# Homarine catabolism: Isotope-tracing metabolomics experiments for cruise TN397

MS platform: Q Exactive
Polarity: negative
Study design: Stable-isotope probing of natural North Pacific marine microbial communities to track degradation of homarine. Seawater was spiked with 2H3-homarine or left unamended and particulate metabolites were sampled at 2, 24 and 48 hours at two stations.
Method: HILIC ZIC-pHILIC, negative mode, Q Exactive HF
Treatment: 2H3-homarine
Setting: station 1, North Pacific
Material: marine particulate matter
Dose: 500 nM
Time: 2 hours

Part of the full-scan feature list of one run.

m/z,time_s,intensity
126.030,920,5.0e4
99.008,920,3.8e4
122.035,921,3.9e5
256.877,921,6.3e4
252.921,921,6.1e4
97.003,921,4.2e4
135.970,921,3.8e4
132.983,922,3.2e5
80.024,922,4.5e4
117.045,922,4.2e4
148.062,925,4.7e4
84.044,925,4.4e4
196.063,925,4.3e4
127.039,925,4.2e4
143.035,925,3.9e4
61.017,926,4.1e5
121.040,926,2.0e5
214.081,926,1.0e5
176.057,926,3.8e4
76.987,927,3.5e5
108.019,927,2.7e5
116.034,927,6.7e4
188.057,927,6.5e4
154.061,927,5.5e4
191.057,927,4.9e4
96.044,927,4.3e4
180.077,927,4.3e4
93.028,927,4.3e4
151.039,927,4.1e4
205.073,927,4.1e4
155.036,927,4.1e4
229.085,927,3.9e4
173.046,928,9.6e4
120.019,928,8.7e4
190.073,928,8.6e4
228.070,928,4.4e4
82.960,929,4.9e4
148.961,930,1.4e5
142.040,931,4.4e4
124.058,931,4.0e4
95.979,934,1.4e5
83.993,934,3.8e4
174.078,935,7.2e4
146.054,935,6.2e4
141.030,935,4.5e4
132.019,936,4.5e4
61.009,937,3.9e4
159.030,940,5.0e4
194.930,940,1.2e5
188.057,940,4.3e4
175.024,941,1.5e5
88.003,941,1.3e5
214.080,941,8.7e4
61.017,942,1.9e5
97.003,942,4.0e4
237.124,943,5.0e4
89.980,944,4.0e4
228.089,945,5.5e4
162.078,945,5.4e4
76.987,946,3.7e5
112.998,946,1.4e5
151.051,946,6.2e4
115.014,946,6.1e4
93.045,946,5.7e4
196.063,946,5.4e4
80.024,946,4.9e4
68.024,946,4.8e4
85.040,946,4.8e4
149.054,946,4.4e4
204.089,946,4.2e4
122.035,947,4.3e5
138.066,947,1.9e5
76.003,947,1.3e5
104.024,947,9.8e4
61.027,947,9.0e4
112.039,947,8.8e4
146.054,947,6.6e4
174.078,947,6.0e4
115.050,947,5.1e4
203.093,947,5.1e4
176.082,947,4.8e4
127.014,947,3.9e4
101.060,949,2.2e5
141.030,949,3.7e4
135.019,950,4.4e4
61.005,951,4.3e4
93.000,953,5.5e4
226.926,954,3.8e4
61.017,955,3.4e5
240.871,955,6.6e4
228.070,956,4.5e4
238.870,958,5.0e4
237.871,959,5.6e4
234.872,959,4.4e4
225.089,960,5.8e4
227.058,960,3.8e4
122.035,962,4.2e5
107.037,962,8.1e4
143.035,962,6.2e4
157.011,962,5.1e4
166.054,963,1.5e5
149.035,963,4.2e4
176.057,966,3.7e4
154.061,967,4.7e4
118.941,970,4.8e4
99.925,971,4.5e4
148.062,972,5.2e4
193.073,972,4.9e4
239.106,972,4.3e4
108.044,972,4.2e4
117.045,973,5.4e4
158.072,973,5.1e4
159.030,973,4.7e4
155.036,973,4.2e4
134.894,974,3.6e5
136.891,974,1.5e5
152.917,974,1.0e5
121.059,974,5.8e4
204.089,974,5.0e4
176.082,974,4.7e4
94.992,974,4.1e4
119.035,975,4.5e4
125.071,976,4.6e4
141.030,976,4.3e4
61.005,977,7.0e4
151.039,977,3.8e4
88.987,978,4.2e4
98.955,979,3.2e5
134.894,979,2.6e5
80.916,979,2.3e5
78.918,979,1.7e5
138.937,979,6.5e4
96.019,979,3.7e4
198.078,980,1.3e5
160.062,980,1.0e5
120.019,980,9.7e4
169.051,980,4.2e4
115.003,980,4.1e4
118.004,980,3.9e4
111.019,981,1.7e5
61.027,981,8.3e4
97.003,981,5.1e4
230.105,982,4.8e4
143.070,982,4.3e4
102.055,983,5.8e4
205.159,983,5.3e4
172.051,983,4.7e4
76.987,984,3.5e5
61.998,984,1.1e5
154.061,984,5.6e4
205.073,984,5.5e4
84.044,984,4.9e4
135.019,984,4.4e4
210.078,987,8.0e4
131.043,987,3.9e4
94.040,988,6.3e4
112.985,988,5.1e4
115.050,988,5.0e4
200.057,988,4.4e4
237.124,990,4.2e4
211.074,990,4.0e4
117.020,992,8.2e4
85.040,992,5.8e4
149.035,992,4.8e4
122.024,992,3.8e4
214.081,994,9.1e4
117.928,996,1.1e5
107.037,996,7.9e4
155.036,996,5.0e4
97.003,996,4.2e4
141.030,996,4.1e4
61.027,997,9.7e4
158.072,997,4.1e4
99.008,997,4.0e4
205.073,998,4.5e4
93.045,999,4.9e4
158.035,1001,5.5e4
85.003,1001,4.9e4
61.036,1003,9.8e4
150.959,1003,3.9e4
214.081,1004,8.3e4
61.009,1004,5.0e4
122.035,1005,4.2e5
169.051,1005,4.9e4
208.950,1005,3.9e4
137.054,1005,3.8e4
61.027,1007,7.7e4
157.011,1007,5.0e4
124.051,1008,3.6e5
117.020,1008,5.6e4
80.024,1008,4.0e4
155.036,1008,3.9e4
141.030,1008,3.8e4
135.038,1008,3.8e4
158.072,1009,5.6e4
122.071,1009,4.0e4
213.089,1011,4.0e4
108.044,1011,3.9e4
151.039,1011,3.7e4
116.034,1013,4.7e4
150.959,1013,4.7e4
119.024,1014,1.4e5
199.062,1014,4.9e4
204.089,1017,4.5e4
68.024,1019,5.2e4
117.091,1019,4.1e4
205.160,1020,5.5e4
116.079,1021,4.3e4
99.008,1021,3.8e4
125.071,1022,4.4e4
115.006,1022,3.7e4
149.962,1023,4.5e4
121.059,1023,3.8e4
114.933,1024,7.3e4
118.926,1024,4.5e4
157.011,1026,6.4e4
194.906,1027,1.6e5
117.928,1027,1.5e5
82.960,1028,5.1e4
208.950,1028,4.6e4
94.963,1029,5.3e4
230.105,1029,4.3e4
134.894,1030,4.0e5
98.955,1030,3.1e5
136.891,1030,1.4e5
104.024,1030,9.7e4
85.003,1030,5.0e4
156.942,1030,4.1e4
180.077,1030,3.9e4
138.030,1031,1.2e5
200.057,1031,5.5e4
118.004,1031,5.0e4
132.039,1031,4.3e4
243.100,1031,4.2e4
239.106,1031,3.7e4
226.914,1031,3.7e4
165.019,1032,8.8e4
196.062,1032,6.9e4
148.062,1032,6.6e4
84.044,1032,5.4e4
213.088,1032,4.8e4
80.011,1032,4.6e4
149.035,1032,4.5e4
211.073,1032,4.3e4
228.070,1032,3.9e4
97.003,1032,3.9e4
209.009,1033,2.8e5
119.035,1033,4.9e4
123.067,1033,4.1e4
199.074,1033,3.9e4
153.030,1033,3.7e4
214.081,1035,7.1e4
112.003,1035,4.9e4
93.028,1035,4.2e4
203.057,1035,4.0e4
122.071,1036,5.1e4
61.036,1037,9.7e4
177.041,1037,5.7e4
158.035,1037,5.0e4
124.051,1038,4.0e5
61.018,1038,3.9e5
98.955,1038,3.8e5
136.939,1038,3.7e5
80.916,1038,2.2e5
138.066,1038,2.1e5
78.918,1038,1.9e5
84.008,1038,1.8e5
113.035,1038,1.8e5
190.073,1038,1.4e5
100.985,1038,1.3e5
185.083,1038,7.1e4
176.046,1038,6.4e4
141.030,1038,6.2e4
172.051,1038,6.2e4
139.062,1038,5.7e4
176.082,1038,5.7e4
85.003,1038,4.8e4
109.003,1038,4.7e4
123.030,1038,4.7e4
165.041,1038,4.6e4
155.036,1038,4.3e4
93.020,1038,4.3e4
164.065,1038,4.1e4
112.051,1038,3.9e4
108.032,1038,3.7e4
149.046,1038,2.0e5
114.055,1038,3.9e4
150.959,1038,3.7e4
94.004,1039,1.1e5
80.024,1039,4.9e4
168.077,1039,3.7e4
61.027,1040,9.3e4
99.008,1040,4.4e4
94.040,1041,7.4e4
226.914,1041,4.1e4
228.070,1041,4.1e4
164.046,1042,1.2e5
191.057,1042,9.9e4
96.044,1042,6.1e4
176.057,1042,4.7e4
112.985,1042,4.5e4
123.038,1042,3.7e4
61.005,1043,5.9e4
205.159,1043,4.8e4
183.067,1044,7.5e4
147.056,1044,5.8e4
149.035,1044,5.4e4
199.062,1044,4.5e4
170.047,1044,4.2e4
61.027,1045,7.3e4
99.925,1046,6.5e4
225.089,1046,5.9e4
118.926,1046,4.9e4
117.928,1047,1.6e5
114.933,1047,8.4e4
93.045,1047,6.5e4
151.039,1047,5.3e4
137.054,1047,5.0e4
61.017,1048,3.1e5
194.906,1048,1.4e5
61.036,1049,1.0e5
95.979,1050,1.1e5
94.963,1050,5.3e4
149.962,1050,4.3e4
66.017,1050,4.4e4
93.028,1051,5.2e4
93.020,1051,4.1e4
114.019,1052,1.8e5
104.024,1052,1.1e5
213.089,1052,6.6e4
158.072,1052,5.5e4
135.038,1052,4.3e4
205.159,1053,6.7e4
230.105,1054,3.9e4
199.062,1055,4.5e4
85.040,1056,5.6e4
96.044,1056,5.6e4
143.035,1056,5.6e4
168.077,1056,5.2e4
68.024,1056,4.9e4
149.054,1057,6.0e4
165.041,1057,5.3e4
189.041,1057,3.9e4
130.050,1057,3.7e4
80.916,1058,1.9e5
136.939,1058,1.8e5
98.955,1058,1.3e5
194.929,1058,6.2e4
136.891,1058,5.7e4
124.059,1058,3.7e4
239.106,1059,3.7e4
120.019,1060,1.1e5
93.000,1060,5.5e4
147.056,1060,4.2e4
92.013,1060,4.2e4
141.066,1060,4.0e4
112.936,1062,2.3e5
85.003,1062,4.8e4
228.070,1062,4.1e4
89.980,1062,4.0e4
88.039,1062,3.7e4
102.055,1062,5.2e4
208.950,1062,3.8e4
94.040,1063,7.8e4
117.045,1064,7.2e4
117.020,1064,6.9e4
96.019,1064,5.0e4
114.055,1064,4.5e4
124.039,1064,3.9e4
185.046,1065,6.3e4
100.985,1066,1.2e5
135.019,1066,6.5e4
157.011,1066,5.1e4
117.091,1066,4.9e4
61.005,1066,4.8e4
112.051,1066,4.1e4
93.028,1066,4.0e4
136.939,1067,1.9e5
98.955,1067,1.3e5
122.024,1067,4.1e4
66.017,1067,3.9e4
99.055,1070,4.9e4
150.959,1070,4.7e4
214.080,1071,9.6e4
61.003,1072,8.7e4
99.008,1073,4.2e4
132.039,1074,5.0e4
211.074,1074,4.7e4
243.100,1074,4.5e4
230.105,1076,4.3e4
108.032,1076,4.1e4
171.067,1077,3.6e5
144.056,1077,2.0e5
138.066,1077,2.0e5
119.024,1077,1.9e5
172.062,1077,1.8e5
137.035,1077,1.8e5
94.029,1077,1.7e5
123.019,1077,1.1e5
161.083,1077,1.0e5
